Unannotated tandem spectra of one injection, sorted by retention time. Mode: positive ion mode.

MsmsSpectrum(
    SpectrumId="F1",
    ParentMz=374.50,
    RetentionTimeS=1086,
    mass_to_charge=np.array([119.049, 129.055, 133.094, 147.077, 149.023, 199.923, 219.100, 259.185, 279.223, 303.234, 316.275, 335.275, 337.309, 345.250, 347.221, 354.239, 354.335, 355.072, 355.246, 357.091, 359.315, 363.311, 366.296, 367.272, 371.101, 371.320, 372.104, 372.342]),
    y=np.array([20, 24, 22, 25, 100, 17, 41, 18, 22, 34, 18, 19, 23, 17, 30, 50, 19, 27, 37, 17, 20, 37, 31, 26, 29, 32, 20, 23])
)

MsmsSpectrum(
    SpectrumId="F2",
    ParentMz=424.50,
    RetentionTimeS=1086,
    mass_to_charge=np.array([85.026, 97.063, 133.096, 171.121, 177.125, 185.119, 266.283, 267.285, 269.186, 279.228, 280.234, 297.221, 317.245, 367.296, 377.286, 387.319, 395.292, 396.294, 401.291, 403.302, 407.278, 407.334, 410.300, 411.308, 412.337, 413.303, 414.304, 420.283]),
    y=np.array([15, 14, 16, 10, 39, 14, 29, 11, 13, 57, 15, 10, 13, 37, 21, 11, 100, 35, 13, 14, 14, 12, 26, 22, 20, 54, 21, 22])
)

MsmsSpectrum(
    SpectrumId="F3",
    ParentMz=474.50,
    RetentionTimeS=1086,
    mass_to_charge=np.array([86.095, 104.106, 105.109, 124.999, 166.062, 181.025, 184.073, 185.075, 240.099, 279.233, 293.247, 339.288, 341.017, 363.310, 364.313, 380.336, 401.269, 419.315, 429.087, 429.337, 437.327, 445.121, 447.349, 455.336, 461.314, 462.307, 465.347, 467.279]),
    y=np.array([26, 91, 9, 40, 25, 43, 100, 10, 42, 8, 11, 22, 12, 36, 9, 10, 30, 7, 11, 25, 15, 13, 28, 12, 10, 13, 21, 12])
)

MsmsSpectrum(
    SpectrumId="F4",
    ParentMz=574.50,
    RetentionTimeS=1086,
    mass_to_charge=np.array([104.107, 227.200, 501.240, 502.245, 503.240, 522.355, 560.312, 561.318, 562.315, 563.207, 563.319, 567.149]),
    y=np.array([16, 4, 43, 14, 6, 10, 100, 59, 32, 6, 9, 4])
)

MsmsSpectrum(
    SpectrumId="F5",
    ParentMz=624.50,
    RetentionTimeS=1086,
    mass_to_charge=np.array([227.201, 355.071, 356.075, 485.261, 501.245, 544.334, 545.344, 560.313, 561.312, 599.440, 600.438, 606.360, 607.362, 609.286, 610.187, 611.187, 612.183, 615.446, 616.177, 616.369, 616.465, 617.180, 617.460, 618.269, 619.279, 619.495, 621.360, 622.369]),
    y=np.array([27, 42, 12, 11, 22, 40, 11, 100, 31, 14, 19, 11, 10, 11, 52, 44, 27, 16, 39, 12, 79, 26, 38, 23, 11, 11, 41, 19])
)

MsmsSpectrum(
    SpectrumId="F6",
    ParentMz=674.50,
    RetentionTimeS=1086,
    mass_to_charge=np.array([133.087, 184.074, 227.200, 341.016, 429.093, 501.238, 518.302, 520.321, 560.315, 561.314, 616.180, 643.468, 651.403, 653.433, 654.456, 655.364, 660.430, 660.492, 661.491, 662.485, 663.395, 663.450, 665.390, 666.398, 667.410, 669.376, 671.466, 672.466]),
    y=np.array([10, 9, 16, 9, 16, 10, 24, 11, 43, 13, 11, 22, 9, 14, 9, 11, 10, 100, 46, 9, 9, 9, 83, 27, 10, 9, 22, 22])
)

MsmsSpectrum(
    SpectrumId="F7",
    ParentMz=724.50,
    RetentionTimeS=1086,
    mass_to_charge=np.array([184.072, 501.231, 518.297, 519.296, 520.317, 521.299, 560.306, 561.317, 562.312, 701.402, 702.427, 703.568, 704.512, 704.574, 705.329, 705.519, 706.518, 707.446, 708.171, 709.412, 710.189, 710.413, 711.422, 715.439, 715.464, 715.508, 717.470, 718.527]),
    y=np.array([57, 12, 20, 10, 21, 8, 87, 27, 14, 9, 9, 66, 78, 32, 9, 38, 8, 8, 13, 100, 10, 57, 17, 12, 9, 17, 9, 12])
)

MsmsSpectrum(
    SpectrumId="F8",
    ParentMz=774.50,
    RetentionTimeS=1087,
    mass_to_charge=np.array([184.073, 227.203, 415.249, 501.245, 518.293, 520.316, 544.344, 545.344, 560.308, 561.309, 562.319, 753.443, 754.456, 755.451, 756.444, 756.555, 757.411, 758.227, 759.509, 760.209, 761.378, 762.539, 767.527, 768.134, 768.548, 769.473, 770.492, 771.427]),
    y=np.array([27, 11, 13, 17, 18, 11, 18, 10, 100, 23, 13, 99, 54, 28, 11, 21, 19, 24, 29, 12, 12, 12, 11, 13, 15, 30, 18, 14])
)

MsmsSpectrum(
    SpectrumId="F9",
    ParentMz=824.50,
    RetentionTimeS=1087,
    mass_to_charge=np.array([501.234, 502.335, 504.351, 505.346, 518.297, 519.316, 520.326, 521.316, 544.342, 560.311, 561.319, 562.320, 566.510, 578.543, 802.577, 804.586, 805.579, 806.567, 807.461, 810.694, 811.530, 812.552, 813.505, 816.506, 818.523, 819.511, 820.563, 821.565]),
    y=np.array([11, 19, 9, 12, 37, 13, 24, 12, 20, 100, 23, 17, 10, 9, 10, 23, 17, 14, 11, 9, 17, 10, 20, 11, 22, 12, 35, 20])
)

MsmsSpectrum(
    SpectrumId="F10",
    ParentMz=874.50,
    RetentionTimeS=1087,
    mass_to_charge=np.array([501.241, 504.325, 518.296, 519.311, 520.312, 544.334, 545.341, 548.308, 560.311, 561.317, 562.315, 563.289, 575.507, 853.583, 853.798, 854.504, 857.491, 859.469, 861.493, 862.491, 863.497, 864.563, 865.478, 865.549, 866.477, 867.567, 868.453, 869.527]),
    y=np.array([14, 7, 22, 8, 11, 43, 12, 7, 100, 32, 11, 7, 8, 9, 8, 8, 9, 8, 14, 11, 8, 8, 7, 8, 7, 11, 8, 8])
)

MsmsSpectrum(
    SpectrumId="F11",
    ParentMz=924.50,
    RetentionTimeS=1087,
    mass_to_charge=np.array([501.236, 502.326, 504.338, 518.303, 519.185, 519.308, 520.318, 521.324, 544.331, 545.341, 548.321, 560.313, 561.315, 562.325, 902.036, 905.527, 906.535, 907.525, 908.474, 909.492, 909.606, 910.502, 911.387, 916.011, 916.577, 918.005, 921.581, 921.993]),
    y=np.array([11, 20, 12, 40, 8, 7, 21, 7, 42, 11, 7, 100, 34, 8, 10, 93, 48, 25, 16, 7, 7, 11, 6, 10, 6, 12, 8, 8])
)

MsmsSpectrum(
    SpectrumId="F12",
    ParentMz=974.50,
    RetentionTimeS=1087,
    mass_to_charge=np.array([480.350, 501.237, 502.327, 504.341, 518.302, 519.307, 520.317, 521.326, 522.357, 523.358, 543.272, 544.337, 545.341, 548.306, 560.313, 561.315, 562.310, 563.201, 950.569, 951.550, 952.547, 956.553, 959.686, 960.666, 961.696, 963.682, 971.601, 972.633]),
    y=np.array([11, 8, 19, 11, 39, 9, 30, 12, 28, 11, 6, 54, 14, 7, 100, 35, 14, 7, 6, 15, 8, 8, 13, 9, 10, 8, 6, 30])
)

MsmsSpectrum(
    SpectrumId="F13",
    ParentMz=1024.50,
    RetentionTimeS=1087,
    mass_to_charge=np.array([480.344, 501.239, 504.339, 518.299, 519.306, 520.312, 521.322, 522.357, 523.355, 544.335, 545.340, 560.312, 561.311, 562.308, 1000.677, 1001.690, 1002.571, 1002.700, 1003.697, 1004.705, 1005.736, 1010.606, 1013.638, 1014.633, 1015.655, 1016.664, 1017.677, 1018.664]),
    y=np.array([7, 6, 6, 24, 7, 18, 7, 39, 8, 38, 14, 100, 41, 19, 7, 64, 7, 37, 47, 23, 6, 5, 7, 6, 6, 13, 9, 7])
)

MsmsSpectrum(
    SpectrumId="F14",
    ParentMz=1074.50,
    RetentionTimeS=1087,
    mass_to_charge=np.array([501.228, 518.304, 519.176, 519.300, 520.313, 522.357, 544.332, 545.336, 560.311, 561.312, 562.309, 958.182, 1051.674, 1054.340, 1056.631, 1057.699, 1060.599, 1064.619, 1065.688, 1066.689, 1066.807, 1067.698, 1068.656, 1068.856, 1069.661, 1070.568, 1071.611, 1072.582]),
    y=np.array([7, 19, 5, 7, 8, 7, 25, 5, 100, 36, 15, 5, 11, 5, 5, 5, 5, 5, 39, 22, 5, 10, 7, 6, 5, 9, 5, 5])
)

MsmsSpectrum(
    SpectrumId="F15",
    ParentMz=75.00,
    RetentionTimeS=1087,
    mass_to_charge=np.array([53.003, 53.038, 55.053, 58.052, 59.049, 60.052, 60.079, 61.028, 69.045, 72.044]),
    y=np.array([15, 7, 5, 5, 100, 13, 5, 10, 22, 5])
)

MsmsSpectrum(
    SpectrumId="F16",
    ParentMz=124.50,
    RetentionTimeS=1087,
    mass_to_charge=np.array([53.037, 56.050, 57.069, 58.065, 59.049, 59.072, 60.048, 62.929, 65.038, 70.066, 72.080, 73.064, 77.038, 79.054, 80.049, 91.053, 93.057, 100.074, 106.065, 107.078, 108.081, 114.089, 117.070, 118.085, 119.087, 121.031, 121.085, 122.094]),
    y=np.array([6, 5, 6, 55, 34, 15, 5, 4, 18, 4, 12, 18, 19, 10, 5, 13, 4, 6, 6, 7, 5, 6, 6, 100, 12, 9, 6, 9])
)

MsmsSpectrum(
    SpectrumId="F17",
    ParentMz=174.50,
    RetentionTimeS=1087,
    mass_to_charge=np.array([77.038, 91.052, 102.091, 105.034, 105.068, 107.048, 107.083, 117.062, 120.078, 131.080, 132.078, 133.062, 133.096, 135.042, 135.103, 143.074, 145.070, 147.113, 149.022, 153.124, 156.080, 158.153, 159.155, 162.109, 163.038, 163.119, 164.043, 171.149]),
    y=np.array([12, 12, 12, 11, 25, 21, 13, 22, 11, 21, 12, 16, 14, 59, 30, 19, 11, 22, 66, 11, 11, 100, 32, 15, 13, 18, 15, 11])
)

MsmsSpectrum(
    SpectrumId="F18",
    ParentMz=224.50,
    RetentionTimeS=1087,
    mass_to_charge=np.array([57.068, 73.063, 91.054, 95.085, 129.066, 140.997, 149.022, 151.113, 155.072, 158.025, 159.062, 165.054, 173.078, 177.056, 188.106, 191.098, 197.114, 203.153, 204.137, 205.157, 206.161, 207.168, 214.087, 214.254, 217.105, 219.174, 220.180, 222.110]),
    y=np.array([20, 16, 14, 18, 19, 18, 86, 15, 17, 17, 37, 20, 15, 29, 32, 15, 16, 31, 48, 100, 14, 28, 16, 17, 26, 35, 44, 23])
)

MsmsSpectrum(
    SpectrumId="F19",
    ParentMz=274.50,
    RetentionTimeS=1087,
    mass_to_charge=np.array([57.070, 81.070, 121.027, 149.024, 150.028, 183.177, 191.087, 201.047, 205.087, 253.220, 256.298, 257.308, 270.315]),
    y=np.array([4, 4, 4, 100, 12, 3, 7, 4, 7, 5, 11, 4, 12])
)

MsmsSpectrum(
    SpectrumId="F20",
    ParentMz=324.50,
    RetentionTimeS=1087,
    mass_to_charge=np.array([88.076, 91.054, 106.086, 112.895, 119.086, 147.081, 148.085, 151.099, 197.926, 212.238, 255.235, 277.219, 279.231, 289.251, 295.226, 298.279, 299.222, 301.223, 304.303, 305.304, 309.253, 311.295, 314.342, 316.285, 317.119, 317.291, 320.303, 321.249]),
    y=np.array([13, 14, 35, 14, 17, 100, 14, 11, 12, 17, 20, 14, 20, 11, 18, 13, 14, 11, 96, 25, 20, 13, 17, 86, 17, 14, 12, 23])
)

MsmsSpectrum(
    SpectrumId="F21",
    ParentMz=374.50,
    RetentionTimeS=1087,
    mass_to_charge=np.array([119.048, 129.052, 147.079, 149.022, 167.032, 219.100, 259.179, 279.224, 303.235, 317.245, 319.288, 321.234, 335.284, 336.329, 351.187, 353.090, 354.241, 354.334, 355.068, 355.240, 359.321, 361.222, 363.258, 363.315, 365.212, 367.305, 371.104, 372.326]),
    y=np.array([24, 23, 45, 100, 23, 68, 23, 30, 33, 25, 23, 27, 31, 23, 24, 21, 68, 38, 39, 28, 33, 22, 23, 52, 32, 23, 44, 39])
)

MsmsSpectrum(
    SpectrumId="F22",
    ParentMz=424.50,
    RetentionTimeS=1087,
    mass_to_charge=np.array([85.027, 133.091, 177.125, 223.173, 239.172, 266.285, 269.191, 279.230, 280.232, 284.294, 367.294, 377.280, 393.289, 395.294, 396.296, 401.302, 403.276, 407.279, 407.335, 408.286, 409.291, 410.303, 411.317, 412.341, 413.305, 414.308, 420.295, 421.295]),
    y=np.array([16, 17, 20, 12, 13, 23, 12, 84, 16, 16, 31, 23, 13, 100, 36, 17, 13, 19, 23, 15, 14, 32, 23, 23, 78, 13, 18, 13])
)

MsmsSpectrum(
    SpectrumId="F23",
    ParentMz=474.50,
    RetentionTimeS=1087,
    mass_to_charge=np.array([86.095, 104.105, 105.108, 124.998, 166.061, 181.025, 184.072, 185.074, 240.098, 279.228, 293.246, 339.287, 341.017, 363.308, 364.311, 380.336, 401.265, 411.323, 429.334, 437.323, 443.312, 445.115, 446.117, 447.346, 455.337, 462.301, 465.352, 467.274]),
    y=np.array([25, 85, 8, 42, 25, 40, 100, 10, 41, 15, 11, 12, 11, 34, 11, 11, 26, 9, 24, 20, 8, 16, 9, 29, 15, 11, 15, 12])
)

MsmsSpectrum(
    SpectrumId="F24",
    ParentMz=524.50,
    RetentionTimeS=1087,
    mass_to_charge=np.array([86.097, 104.106, 125.001, 184.073, 185.076, 258.110, 339.292, 407.337, 424.363, 445.286, 447.347, 459.227, 485.265, 502.326, 504.346, 505.352, 506.351, 510.355, 511.357, 518.301, 519.179, 519.306, 520.316, 521.328, 522.354]),
    y=np.array([4, 20, 4, 52, 11, 4, 9, 5, 4, 8, 3, 3, 10, 4, 45, 15, 4, 17, 6, 18, 4, 7, 12, 11, 100])
)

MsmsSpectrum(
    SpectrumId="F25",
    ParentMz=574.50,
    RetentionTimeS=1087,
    mass_to_charge=np.array([104.107, 227.201, 501.240, 502.243, 503.242, 522.359, 559.284, 560.313, 561.318, 562.315, 563.208, 563.320, 567.150]),
    y=np.array([12, 4, 40, 16, 6, 9, 4, 96, 100, 39, 11, 9, 3])
)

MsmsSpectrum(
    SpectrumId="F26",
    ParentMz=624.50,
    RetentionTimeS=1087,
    mass_to_charge=np.array([133.086, 227.200, 355.070, 356.071, 501.233, 518.304, 544.331, 560.313, 561.314, 562.306, 599.442, 600.431, 601.443, 606.355, 607.325, 609.278, 610.183, 611.188, 612.178, 613.183, 616.181, 616.465, 617.174, 617.467, 618.274, 618.473, 621.360, 622.361]),
    y=np.array([10, 29, 41, 15, 20, 13, 36, 100, 32, 11, 24, 19, 13, 10, 11, 14, 54, 41, 34, 14, 29, 98, 20, 34, 14, 14, 39, 19])
)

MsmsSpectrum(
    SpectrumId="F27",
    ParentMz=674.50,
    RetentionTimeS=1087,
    mass_to_charge=np.array([89.060, 133.085, 177.112, 184.073, 227.202, 341.019, 355.070, 429.087, 430.092, 501.237, 518.305, 544.331, 560.312, 561.315, 562.316, 616.182, 643.463, 651.419, 653.438, 660.490, 661.503, 662.507, 665.394, 666.399, 667.313, 667.379, 671.463, 672.472]),
    y=np.array([11, 12, 13, 13, 22, 12, 15, 18, 12, 11, 17, 11, 57, 17, 11, 27, 12, 11, 13, 98, 35, 11, 100, 35, 12, 16, 24, 14])
)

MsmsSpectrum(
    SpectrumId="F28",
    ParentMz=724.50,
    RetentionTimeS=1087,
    mass_to_charge=np.array([133.084, 184.074, 227.201, 403.119, 501.238, 518.302, 544.336, 560.313, 561.317, 701.542, 703.378, 703.573, 704.511, 704.586, 705.514, 706.534, 708.411, 709.408, 710.422, 711.158, 711.427, 712.398, 715.344, 715.482, 716.493, 717.484, 718.563, 722.476]),
    y=np.array([9, 55, 10, 8, 14, 18, 15, 79, 16, 23, 8, 80, 65, 17, 28, 9, 13, 100, 40, 8, 12, 10, 9, 27, 11, 8, 18, 14])
)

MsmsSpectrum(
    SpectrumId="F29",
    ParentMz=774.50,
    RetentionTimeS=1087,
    mass_to_charge=np.array([184.072, 227.201, 501.236, 502.329, 518.308, 544.337, 560.310, 561.315, 562.312, 752.171, 753.442, 754.447, 755.443, 756.563, 757.561, 758.219, 759.244, 760.524, 761.248, 762.483, 763.236, 764.438, 766.136, 767.537, 768.486, 769.485, 770.545, 771.571]),
    y=np.array([20, 10, 12, 13, 27, 13, 98, 34, 12, 9, 100, 26, 25, 16, 10, 29, 13, 13, 11, 15, 10, 11, 9, 19, 17, 22, 15, 11])
)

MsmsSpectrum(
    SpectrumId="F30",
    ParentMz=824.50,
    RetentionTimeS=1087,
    mass_to_charge=np.array([501.241, 502.325, 518.304, 520.318, 521.320, 522.331, 537.457, 544.337, 551.506, 560.311, 561.313, 562.303, 577.515, 760.505, 803.513, 804.416, 804.561, 805.557, 806.552, 807.584, 809.522, 813.479, 818.512, 818.569, 820.400, 820.562, 821.581, 824.502]),
    y=np.array([8, 11, 35, 30, 7, 8, 8, 19, 9, 100, 37, 14, 7, 7, 20, 10, 20, 15, 18, 8, 12, 10, 8, 9, 8, 30, 25, 9])
)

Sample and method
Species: Homo sapiens
Instrument: TripleTOF 5600+
Study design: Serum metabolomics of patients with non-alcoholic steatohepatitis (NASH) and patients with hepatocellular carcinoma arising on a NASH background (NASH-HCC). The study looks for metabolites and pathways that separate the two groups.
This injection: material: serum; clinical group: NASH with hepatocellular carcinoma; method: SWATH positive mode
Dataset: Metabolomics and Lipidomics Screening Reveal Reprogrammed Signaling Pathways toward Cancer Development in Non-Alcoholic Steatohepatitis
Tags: NASH, HCC, Cancer, Metabolomics
